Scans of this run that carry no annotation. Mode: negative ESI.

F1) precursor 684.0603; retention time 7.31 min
667.035 : 0.13
666.041 : 0.77
648.033 : 1.00
630.014 : 0.13
609.078 : 0.92
568.078 : 0.08
562.033 : 0.22
550.055 : 0.07
526.110 : 0.08
480.969 : 0.31
462.956 : 0.25
444.949 : 0.81
404.984 : 0.05
402.987 : 0.07
401.012 : 0.11
387.971 : 0.05
386.992 : 0.08
385.989 : 0.09
384.977 : 0.08
382.997 : 0.37
378.025 : 0.22
364.979 : 0.05
364.014 : 0.05
360.025 : 0.05
323.030 : 0.05
305.011 : 0.07
300.040 : 0.05
282.033 : 0.30

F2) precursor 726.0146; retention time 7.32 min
684.046 : 0.18
666.008 : 0.06
665.994 : 0.04
648.029 : 0.05
628.044 : 0.08
628.022 : 0.03
623.001 : 0.03
609.072 : 0.05
607.076 : 0.06
606.076 : 1.00
568.065 : 0.03
541.033 : 0.03
480.963 : 0.03
444.946 : 0.04
402.996 : 0.17
400.995 : 0.03
384.985 : 0.03
382.994 : 0.03
382.983 : 0.03
282.040 : 0.03

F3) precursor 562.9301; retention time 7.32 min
562.929 : 0.16
545.067 : 0.14
482.971 : 0.24
465.096 : 0.44
464.948 : 0.54
411.098 : 0.13
411.081 : 0.21
402.998 : 0.31
384.982 : 0.46
380.016 : 0.13
362.006 : 0.52
360.004 : 0.59
341.980 : 0.71
323.052 : 0.13
323.030 : 0.24
306.080 : 0.15
304.067 : 0.13
300.052 : 0.88
282.042 : 1.00
280.026 : 0.31
262.011 : 0.13
258.057 : 0.14
238.892 : 0.39
176.938 : 0.22
158.928 : 0.63
150.988 : 0.11
96.970 : 0.55
78.961 : 0.37

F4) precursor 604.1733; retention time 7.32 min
586.042 : 0.04
564.083 : 0.04
563.063 : 0.33
562.939 : 0.04
465.081 : 0.04
464.942 : 0.04
403.989 : 0.07
402.993 : 1.00
384.974 : 0.20
380.022 : 0.36
361.992 : 0.09
359.988 : 0.11
341.975 : 0.04
323.030 : 0.04
305.016 : 0.07
300.045 : 0.07
282.052 : 0.11
282.038 : 0.19
280.024 : 0.09
272.961 : 0.07
262.011 : 0.04
243.993 : 0.04
238.892 : 0.07
176.934 : 0.04
158.928 : 0.23
111.019 : 0.07
96.970 : 0.04
78.960 : 0.09

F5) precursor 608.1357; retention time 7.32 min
404.995 : 0.32
403.989 : 0.12
402.987 : 0.15
386.984 : 1.00
385.984 : 0.35
384.979 : 0.63
364.008 : 0.30
363.006 : 0.13
361.998 : 0.21
325.028 : 0.13
324.028 : 0.08
323.030 : 0.13
305.014 : 0.06
302.052 : 0.10
300.045 : 0.07
284.042 : 0.30
283.044 : 0.15
282.033 : 0.28
274.963 : 0.09
273.962 : 0.06
272.951 : 0.14
176.936 : 0.08
158.925 : 0.13
96.967 : 0.06
78.958 : 0.16

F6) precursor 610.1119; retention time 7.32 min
608.073 : 1.00
606.055 : 0.03
410.975 : 0.02
404.990 : 0.13
402.993 : 0.04
388.990 : 0.05
387.977 : 0.03
386.989 : 0.23
385.992 : 0.08
384.982 : 0.11
364.011 : 0.08
363.014 : 0.03
362.003 : 0.05
325.030 : 0.06
324.028 : 0.02
323.027 : 0.04
302.057 : 0.02
300.048 : 0.02
284.042 : 0.06
283.039 : 0.07
282.033 : 0.06
274.961 : 0.04
272.956 : 0.02
158.925 : 0.03
78.958 : 0.05

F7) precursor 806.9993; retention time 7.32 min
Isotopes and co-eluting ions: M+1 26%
806.997 : 0.02
482.955 : 0.03
403.992 : 0.02
402.993 : 1.00

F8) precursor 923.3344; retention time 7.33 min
920.466 : 0.02
906.337 : 0.02
905.339 : 0.11
810.137 : 0.10
809.142 : 1.00
808.354 : 0.02
808.314 : 0.03
790.311 : 0.02
607.065 : 0.02
606.072 : 0.37
588.061 : 0.02
565.095 : 0.02
565.062 : 0.02
526.122 : 0.03
526.097 : 0.03
485.126 : 0.04
485.104 : 0.03
405.023 : 0.02
405.007 : 0.07
403.995 : 0.04
402.996 : 0.36
384.974 : 0.03
111.022 : 0.02

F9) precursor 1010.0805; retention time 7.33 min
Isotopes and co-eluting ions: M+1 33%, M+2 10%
1010.081 : 0.08
809.150 : 0.03
806.993 : 0.05
607.069 : 0.03
606.072 : 1.00
402.993 : 0.05

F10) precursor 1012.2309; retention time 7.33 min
1012.234 : 0.47
1010.054 : 0.03
809.150 : 0.05
809.014 : 0.04
807.991 : 0.03
806.985 : 0.04
609.082 : 0.05
608.073 : 0.44
607.069 : 0.24
606.069 : 1.00
402.993 : 0.09

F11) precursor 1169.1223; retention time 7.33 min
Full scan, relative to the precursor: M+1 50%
1169.116 : 1.00
1151.093 : 0.09
1012.221 : 0.23
1010.049 : 0.05
966.030 : 0.09
965.943 : 0.05
924.362 : 0.05
846.082 : 0.05
845.077 : 0.05
845.040 : 0.05
809.150 : 0.09
808.974 : 0.05
608.084 : 0.19
608.059 : 0.23
607.076 : 0.14
606.072 : 0.93
403.983 : 0.05
402.998 : 0.05
402.979 : 0.05

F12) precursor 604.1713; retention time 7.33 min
486.026 : 0.02
482.948 : 0.08
464.932 : 0.02
403.997 : 0.04
402.989 : 0.50
385.980 : 0.02
384.976 : 0.35
380.007 : 0.16
362.005 : 0.02
341.967 : 0.02
305.023 : 0.08
290.968 : 0.04
282.049 : 0.06
272.962 : 0.14
238.890 : 0.04
176.937 : 0.12
174.982 : 0.05
158.924 : 1.00
111.017 : 0.06
78.957 : 0.06

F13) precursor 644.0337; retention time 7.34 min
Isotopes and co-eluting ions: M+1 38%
644.031 : 1.00
629.036 : 0.09
628.056 : 0.58
606.074 : 0.70
601.021 : 0.30
585.048 : 0.07
585.017 : 0.09
583.004 : 0.05
528.991 : 0.05
510.987 : 0.15
465.947 : 0.05
459.982 : 0.07
444.012 : 0.05
440.947 : 0.05
424.964 : 0.09
417.957 : 0.12
402.998 : 0.05
401.997 : 0.15
401.980 : 0.07
384.976 : 0.07
312.936 : 0.05
300.052 : 0.05
262.015 : 0.04
240.925 : 0.04
238.892 : 0.29
232.910 : 0.04
198.914 : 0.04
78.957 : 0.04

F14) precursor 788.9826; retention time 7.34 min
788.979 : 1.00
786.506 : 0.02
770.947 : 0.02
710.012 : 0.02
709.012 : 0.04
691.008 : 0.12
644.028 : 0.05
643.992 : 0.02
629.053 : 0.04
628.063 : 0.03
628.049 : 0.04
628.018 : 0.02
606.074 : 0.06
601.003 : 0.02
482.961 : 0.07
465.938 : 0.02
464.941 : 0.66
424.967 : 0.02
417.969 : 0.02
402.992 : 0.04
384.979 : 0.08
272.960 : 0.02
238.890 : 0.02
174.980 : 0.02
158.926 : 0.02
78.959 : 0.02

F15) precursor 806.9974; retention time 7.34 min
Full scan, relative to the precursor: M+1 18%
806.991 : 0.02
482.958 : 0.03
402.989 : 1.00

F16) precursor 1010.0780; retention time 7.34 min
1010.069 : 0.07
806.995 : 0.06
607.074 : 0.03
606.071 : 1.00
482.958 : 0.03
402.992 : 0.27

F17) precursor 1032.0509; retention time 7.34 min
1032.047 : 0.57
1010.096 : 0.03
829.968 : 0.03
828.969 : 0.12
807.007 : 0.03
709.020 : 0.03
708.017 : 0.30
607.074 : 0.04
607.050 : 0.03
606.067 : 1.00
504.938 : 0.05
402.995 : 0.20

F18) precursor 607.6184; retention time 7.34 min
606.074 : 1.00
404.994 : 0.08
403.997 : 0.05
402.989 : 0.13
386.986 : 0.26
385.986 : 0.16
384.979 : 0.49
364.010 : 0.07
363.003 : 0.05
362.000 : 0.13
325.030 : 0.04
324.027 : 0.03
323.026 : 0.10
305.021 : 0.03
301.048 : 0.03
300.047 : 0.05
284.044 : 0.06
283.036 : 0.05
282.037 : 0.20
274.958 : 0.02
273.961 : 0.02
272.955 : 0.08
176.936 : 0.04
158.924 : 0.06
96.969 : 0.03
78.959 : 0.08

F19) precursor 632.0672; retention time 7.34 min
614.043 : 0.10
608.075 : 1.00
607.064 : 0.14
606.067 : 0.12
410.971 : 0.05
404.997 : 0.07
404.000 : 0.04
402.992 : 0.06
387.995 : 0.07
386.986 : 0.12
385.986 : 0.08
384.981 : 0.22
364.005 : 0.04
363.000 : 0.04
362.021 : 0.03
362.000 : 0.05
325.025 : 0.03
324.027 : 0.03
323.024 : 0.06
300.049 : 0.03
284.042 : 0.07
283.036 : 0.05
282.044 : 0.09
273.955 : 0.02
272.955 : 0.07
176.936 : 0.04
158.924 : 0.06
78.957 : 0.06

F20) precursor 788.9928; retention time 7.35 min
788.986 : 1.00
786.486 : 0.02
770.978 : 0.02
709.016 : 0.10
691.987 : 0.02
691.004 : 0.10
632.077 : 0.07
629.043 : 0.05
614.060 : 0.04
608.055 : 0.10
607.057 : 0.02
606.071 : 0.02
482.961 : 0.06
465.968 : 0.02
465.947 : 0.02
464.944 : 0.67
410.971 : 0.02
402.989 : 0.05
386.988 : 0.02
385.986 : 0.03
384.973 : 0.16
361.994 : 0.02
325.035 : 0.02
308.032 : 0.03
272.962 : 0.02
158.930 : 0.02

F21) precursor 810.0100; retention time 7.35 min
807.602 : 0.09
788.971 : 0.08
608.065 : 0.09
607.071 : 1.00
606.071 : 0.52
527.111 : 0.19
526.096 : 0.13
486.109 : 0.10
485.118 : 0.12
464.938 : 0.09
406.002 : 0.39
404.994 : 0.54
403.988 : 0.42
402.992 : 0.58
385.991 : 0.18
384.984 : 0.28

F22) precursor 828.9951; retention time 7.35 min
811.172 : 0.03
811.144 : 0.04
811.116 : 0.03
810.151 : 0.83
809.136 : 0.04
731.004 : 0.03
730.974 : 0.03
607.071 : 0.09
606.057 : 0.03
584.892 : 0.03
584.881 : 0.03
526.096 : 0.03
505.946 : 0.05
505.914 : 0.03
504.941 : 1.00
482.933 : 0.03
406.959 : 0.05
406.002 : 0.03
404.997 : 0.04
404.002 : 0.07
402.983 : 0.78
401.735 : 0.03
384.987 : 0.03
323.014 : 0.03
176.932 : 0.03

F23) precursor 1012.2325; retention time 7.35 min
1012.232 : 1.00
809.164 : 0.04
809.148 : 0.10
808.984 : 0.13
807.965 : 0.04
806.975 : 0.03
609.070 : 0.06
609.049 : 0.03
608.075 : 1.00
607.068 : 0.57
606.071 : 0.72
504.926 : 0.04
404.997 : 0.09
403.988 : 0.03
402.986 : 0.10

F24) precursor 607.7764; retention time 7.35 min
404.998 : 0.47
403.989 : 0.20
402.996 : 0.26
386.987 : 1.00
385.984 : 0.48
384.982 : 0.78
364.009 : 0.38
363.007 : 0.18
362.003 : 0.23
325.030 : 0.21
324.033 : 0.18
323.025 : 0.21
305.014 : 0.07
302.054 : 0.10
301.054 : 0.07
300.043 : 0.15
284.042 : 0.30
283.039 : 0.16
282.035 : 0.34
274.963 : 0.13
273.960 : 0.09
272.958 : 0.20
176.936 : 0.12
158.925 : 0.15
96.969 : 0.09
78.959 : 0.18

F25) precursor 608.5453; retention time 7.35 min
405.994 : 0.24
404.998 : 0.60
403.998 : 0.23
402.990 : 0.23
387.988 : 0.47
386.987 : 1.00
385.984 : 0.69
384.985 : 0.68
365.015 : 0.17
364.009 : 0.41
363.009 : 0.19
361.998 : 0.22
326.034 : 0.15
325.035 : 0.37
324.025 : 0.13
323.020 : 0.24
302.052 : 0.17
300.050 : 0.13
284.042 : 0.34
283.042 : 0.25
282.038 : 0.51
274.959 : 0.30
272.958 : 0.27
176.938 : 0.17
160.929 : 0.17
158.925 : 0.29
96.967 : 0.12
78.959 : 0.49

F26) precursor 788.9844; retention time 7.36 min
788.977 : 1.00
710.028 : 0.01
709.010 : 0.23
690.999 : 0.10
629.037 : 0.05
606.072 : 0.04
482.962 : 0.07
465.957 : 0.02
464.942 : 0.60
402.999 : 0.09
385.981 : 0.01
384.982 : 0.31
272.954 : 0.01
158.925 : 0.04

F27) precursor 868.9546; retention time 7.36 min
770.992 : 0.09
770.965 : 0.13
770.941 : 0.09
709.010 : 0.09
691.002 : 0.09
666.854 : 0.09
665.885 : 0.13
664.867 : 0.09
642.892 : 0.04
607.093 : 0.09
607.076 : 0.13
606.079 : 0.04
606.062 : 0.13
606.038 : 0.04
562.933 : 0.09
544.913 : 0.30
544.867 : 0.04
544.844 : 0.04
540.053 : 0.04
482.946 : 0.04
465.939 : 0.04
464.978 : 0.04
464.939 : 1.00
441.982 : 0.09
441.970 : 0.13
404.006 : 0.04
238.890 : 0.91
158.923 : 0.09

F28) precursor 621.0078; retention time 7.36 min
604.075 : 0.04
402.999 : 0.81
384.993 : 0.06
384.982 : 0.06
380.017 : 0.09
376.974 : 0.04
324.028 : 0.06
323.025 : 0.94
305.016 : 0.04
297.001 : 1.00
282.040 : 0.04
278.999 : 0.04
278.988 : 0.06
254.985 : 0.04
236.979 : 0.09
218.978 : 0.04
211.009 : 0.04
192.996 : 0.06
158.923 : 0.07
111.015 : 0.06
96.973 : 0.06
78.959 : 0.04

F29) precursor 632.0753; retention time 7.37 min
632.068 : 1.00
630.060 : 0.01
621.049 : 0.01
614.051 : 0.17
606.065 : 0.02
520.023 : 0.01
516.105 : 0.01
516.077 : 0.01
456.900 : 0.01
428.983 : 0.02
410.984 : 0.06
403.995 : 0.01
402.985 : 0.11
387.999 : 0.13
385.978 : 0.02
384.980 : 0.29
369.992 : 0.02
362.001 : 0.02
326.039 : 0.04
323.025 : 0.06
308.035 : 0.07
305.021 : 0.02
297.001 : 0.03
282.038 : 0.02
272.954 : 0.05
176.938 : 0.02
96.972 : 0.01
78.958 : 0.02

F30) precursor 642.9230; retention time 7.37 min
632.058 : 0.02
544.920 : 0.04
482.965 : 0.03
464.945 : 0.05
318.856 : 0.03
238.890 : 1.00

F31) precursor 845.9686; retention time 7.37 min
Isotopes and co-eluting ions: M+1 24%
642.896 : 0.12
606.065 : 0.08
441.973 : 0.21
238.888 : 1.00

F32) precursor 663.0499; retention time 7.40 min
663.042 : 0.70
541.053 : 0.30
540.056 : 0.15
402.993 : 1.00
384.985 : 0.14
305.019 : 0.07
272.949 : 0.02
158.921 : 0.04
111.021 : 0.02

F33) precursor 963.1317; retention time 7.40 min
963.119 : 1.00
960.108 : 0.01
960.056 : 0.01
945.094 : 0.01
865.149 : 0.01
828.044 : 0.01
738.112 : 0.02
738.074 : 0.01
657.092 : 0.01
635.060 : 0.01
634.062 : 0.06
629.048 : 0.01
628.072 : 0.01
606.065 : 0.01
384.985 : 0.01
134.045 : 0.01
78.960 : 0.01

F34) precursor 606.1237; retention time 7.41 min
508.095 : 0.02
402.993 : 0.47
384.979 : 1.00
362.003 : 0.33
323.027 : 0.26
305.016 : 0.04
300.048 : 0.08
282.038 : 0.29
272.956 : 0.10
260.956 : 0.02
176.936 : 0.03
158.923 : 0.04
96.970 : 0.02
78.960 : 0.05

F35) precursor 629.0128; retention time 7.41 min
607.069 : 0.04
606.069 : 1.00
586.049 : 0.02
402.993 : 0.07
384.982 : 0.15
362.003 : 0.05
323.027 : 0.06
282.038 : 0.06
272.961 : 0.02

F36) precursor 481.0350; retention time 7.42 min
346.049 : 0.07
328.042 : 0.09
305.046 : 0.09
303.034 : 0.06
287.024 : 0.06
272.961 : 0.18
271.058 : 0.24
253.043 : 0.63
227.069 : 0.07
225.052 : 0.28
211.001 : 0.07
209.058 : 0.08
209.006 : 0.06
191.043 : 0.06
185.087 : 0.04
181.062 : 0.06
174.982 : 0.21
167.085 : 0.04
165.064 : 0.07
160.009 : 0.07
158.926 : 0.23
152.041 : 0.04
143.052 : 0.04
134.046 : 0.29
111.019 : 1.00
96.969 : 0.06
78.959 : 0.24
74.025 : 0.04

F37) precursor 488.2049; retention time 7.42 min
488.207 : 0.72
373.191 : 0.43
329.157 : 0.57
328.176 : 1.00
328.042 : 0.29
305.038 : 0.43
286.151 : 0.29
272.958 : 0.43
259.019 : 0.29
253.054 : 0.43
253.039 : 0.43
244.037 : 0.29
243.026 : 0.43
243.017 : 0.29
225.048 : 0.29
210.997 : 0.29
209.058 : 0.29
194.106 : 0.29
165.069 : 0.43
158.935 : 0.29
158.925 : 0.29
155.085 : 0.29
134.048 : 0.91
132.037 : 0.29
115.004 : 0.29
111.019 : 0.72
96.972 : 0.43
78.960 : 0.57

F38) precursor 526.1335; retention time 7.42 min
483.113 : 0.52
414.075 : 0.25
400.180 : 0.08
356.023 : 0.08
354.048 : 0.08
342.045 : 0.16
329.160 : 0.16
328.166 : 0.16
323.027 : 1.00
305.009 : 0.08
300.043 : 0.56
282.042 : 0.33
280.005 : 0.08
272.081 : 0.08
260.079 : 0.08
243.024 : 0.08
229.011 : 0.16
211.007 : 0.08
210.995 : 0.16
199.002 : 0.08
192.986 : 0.16
171.075 : 0.08
150.983 : 0.16
119.032 : 0.08
111.019 : 0.33
111.010 : 0.08
96.970 : 0.16
78.954 : 0.16

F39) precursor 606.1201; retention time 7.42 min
508.092 : 0.02
402.993 : 0.38
384.982 : 1.00
362.000 : 0.27
323.024 : 0.22
305.019 : 0.05
300.048 : 0.07
282.040 : 0.25
272.956 : 0.10
176.934 : 0.03
158.925 : 0.04
96.969 : 0.02
78.959 : 0.05

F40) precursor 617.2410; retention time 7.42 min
617.245 : 0.09
607.069 : 0.05
606.065 : 1.00
599.225 : 0.06
484.207 : 0.02
402.993 : 0.07
384.982 : 0.20
362.003 : 0.06
323.024 : 0.08
300.045 : 0.03
282.035 : 0.06
272.949 : 0.03

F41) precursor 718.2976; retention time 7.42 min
701.271 : 0.09
701.242 : 0.06
700.263 : 0.75
682.298 : 0.06
682.261 : 0.57
656.242 : 0.06
617.248 : 0.21
607.069 : 0.06
606.065 : 1.00
600.237 : 0.06
599.221 : 0.60
581.228 : 0.12
536.181 : 0.06
453.197 : 0.06
453.144 : 0.03
448.177 : 0.03
402.990 : 0.09
391.141 : 0.03
385.004 : 0.03
384.982 : 0.12
347.176 : 0.03
338.140 : 0.03
337.154 : 0.09
305.019 : 0.03
282.033 : 0.09
260.952 : 0.03
229.005 : 0.03
115.053 : 0.03

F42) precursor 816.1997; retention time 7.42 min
816.191 : 1.00
772.201 : 0.11
738.223 : 0.17
718.293 : 0.07
718.240 : 0.03
700.263 : 0.03
687.133 : 0.03
606.062 : 0.07
581.218 : 0.02
543.101 : 0.03
511.131 : 0.06
509.122 : 0.02
508.073 : 0.02
477.121 : 0.02
465.126 : 0.02
465.102 : 0.02
433.161 : 0.02
433.140 : 0.03
399.177 : 0.02
384.968 : 0.02
338.052 : 0.10
337.151 : 0.02
306.077 : 0.11
304.055 : 0.03
288.066 : 0.02
272.100 : 0.05
272.081 : 0.05
170.033 : 0.02

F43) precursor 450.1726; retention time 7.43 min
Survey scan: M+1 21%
450.166 : 1.00
436.152 : 0.19
432.006 : 0.12
392.145 : 0.06
321.126 : 0.25
320.142 : 0.06
319.973 : 0.06
307.120 : 0.12
229.075 : 0.71
220.082 : 0.06
215.070 : 0.19
211.070 : 0.25
197.056 : 0.12
185.091 : 0.19
185.055 : 0.06
171.079 : 0.12
167.081 : 0.25
160.057 : 0.06
153.076 : 0.12
142.053 : 0.06
128.034 : 0.06
119.037 : 0.31
115.001 : 0.06
101.026 : 0.12
100.042 : 0.50
89.022 : 0.12
78.955 : 0.06
59.015 : 0.12

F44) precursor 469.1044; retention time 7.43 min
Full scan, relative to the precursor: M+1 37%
450.151 : 0.16
324.898 : 0.16
293.076 : 0.73
275.073 : 0.32
247.071 : 0.16
241.082 : 0.40
215.105 : 1.00
213.086 : 0.16
208.995 : 0.08
197.095 : 0.16
197.064 : 0.24
192.039 : 0.08
185.097 : 0.08
185.041 : 0.08
175.018 : 0.08
174.025 : 0.24
171.075 : 0.98
169.071 : 0.08
169.060 : 0.16
153.107 : 0.16
153.065 : 0.16
143.047 : 0.43
127.087 : 0.16
120.008 : 0.08
118.048 : 0.59
114.058 : 0.08
100.042 : 0.08
99.053 : 0.08

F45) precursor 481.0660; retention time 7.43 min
346.049 : 0.08
328.034 : 0.08
305.051 : 0.27
303.029 : 0.10
272.956 : 0.10
271.060 : 0.34
259.033 : 0.08
253.046 : 1.00
227.067 : 0.10
225.054 : 0.49
210.995 : 0.08
209.062 : 0.15
192.990 : 0.06
181.058 : 0.10
179.045 : 0.08
178.010 : 0.06
177.029 : 0.06
174.981 : 0.08
165.064 : 0.10
160.009 : 0.08
158.925 : 0.18
143.047 : 0.21
134.048 : 0.33
125.037 : 0.08
111.022 : 0.75
96.970 : 0.12
78.960 : 0.29
74.024 : 0.06

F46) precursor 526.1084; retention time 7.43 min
483.088 : 0.63
414.089 : 0.48
350.099 : 0.32
323.024 : 1.00
305.043 : 0.79
300.043 : 0.79
282.028 : 0.32
271.046 : 0.32
253.043 : 0.91
243.028 : 0.32
229.013 : 0.48
225.050 : 0.63
210.999 : 0.48
209.060 : 0.48
196.024 : 0.32
193.000 : 0.32
176.930 : 0.16
175.016 : 0.48
165.077 : 0.32
165.059 : 0.16
160.005 : 0.32
143.041 : 0.16
134.043 : 0.32
125.031 : 0.16
111.018 : 0.79
98.020 : 0.16
96.969 : 0.48
78.955 : 0.32

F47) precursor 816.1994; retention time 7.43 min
816.191 : 1.00
813.636 : 0.01
798.175 : 0.01
772.205 : 0.12
738.227 : 0.14
718.289 : 0.06
718.240 : 0.01
700.289 : 0.02
687.151 : 0.01
682.257 : 0.01
617.241 : 0.02
599.218 : 0.01
543.110 : 0.03
511.131 : 0.03
508.070 : 0.02
477.140 : 0.01
467.126 : 0.02
465.130 : 0.01
433.149 : 0.02
399.154 : 0.01
338.047 : 0.09
306.070 : 0.12
304.055 : 0.03
272.086 : 0.09
254.070 : 0.01
170.029 : 0.02
169.025 : 0.01
143.046 : 0.01

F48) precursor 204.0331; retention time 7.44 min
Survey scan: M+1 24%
156.931 : 0.50
88.037 : 0.50
78.959 : 1.00
74.031 : 1.00
73.039 : 1.00

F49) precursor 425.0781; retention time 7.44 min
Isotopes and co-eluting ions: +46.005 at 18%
407.020 : 0.16
253.032 : 0.08
229.026 : 0.08
226.052 : 0.08
210.051 : 0.08
201.035 : 0.08
197.056 : 0.39
196.014 : 0.08
194.060 : 0.08
184.054 : 0.08
179.039 : 0.24
170.060 : 0.31
167.045 : 0.08
158.927 : 0.08
158.916 : 0.08
157.060 : 0.08
155.078 : 0.16
155.046 : 0.08
153.069 : 0.42
151.041 : 0.08
143.053 : 0.08
134.050 : 0.08
128.029 : 0.08
125.072 : 0.08
120.009 : 0.16
111.055 : 0.08
105.996 : 1.00
78.960 : 0.48

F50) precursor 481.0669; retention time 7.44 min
481.074 : 0.07
436.155 : 0.07
307.113 : 0.07
305.043 : 0.17
303.022 : 0.09
272.954 : 0.07
271.053 : 0.18
259.038 : 0.07
253.048 : 1.00
227.069 : 0.07
225.052 : 0.33
215.068 : 0.23
210.997 : 0.07
209.054 : 0.09
197.058 : 0.07
181.060 : 0.07
177.029 : 0.07
171.068 : 0.07
165.068 : 0.09
160.007 : 0.11
158.927 : 0.07
155.080 : 0.07
153.067 : 0.09
143.053 : 0.09
134.048 : 0.07
111.019 : 0.22
100.041 : 0.05
78.959 : 0.05

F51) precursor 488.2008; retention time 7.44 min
488.207 : 0.60
444.182 : 0.40
329.150 : 0.40
328.189 : 0.20
328.174 : 0.60
305.041 : 0.60
286.154 : 0.20
272.954 : 0.20
271.060 : 0.40
267.105 : 0.20
262.043 : 0.20
253.046 : 1.00
244.026 : 0.40
243.030 : 0.20
225.056 : 0.60
225.046 : 0.80
199.071 : 0.20
194.099 : 0.20
179.047 : 0.20
175.072 : 0.20
165.061 : 0.20
145.061 : 0.20
143.046 : 0.20
128.031 : 0.40
111.021 : 0.40
96.970 : 0.20
78.956 : 0.40
71.014 : 0.20

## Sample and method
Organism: Homo sapiens
Mass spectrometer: ABI Sciex 6600 TripleTOF
Strain: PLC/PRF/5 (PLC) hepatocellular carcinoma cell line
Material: Cultured cells
Genotype: circLARP2 knockout
This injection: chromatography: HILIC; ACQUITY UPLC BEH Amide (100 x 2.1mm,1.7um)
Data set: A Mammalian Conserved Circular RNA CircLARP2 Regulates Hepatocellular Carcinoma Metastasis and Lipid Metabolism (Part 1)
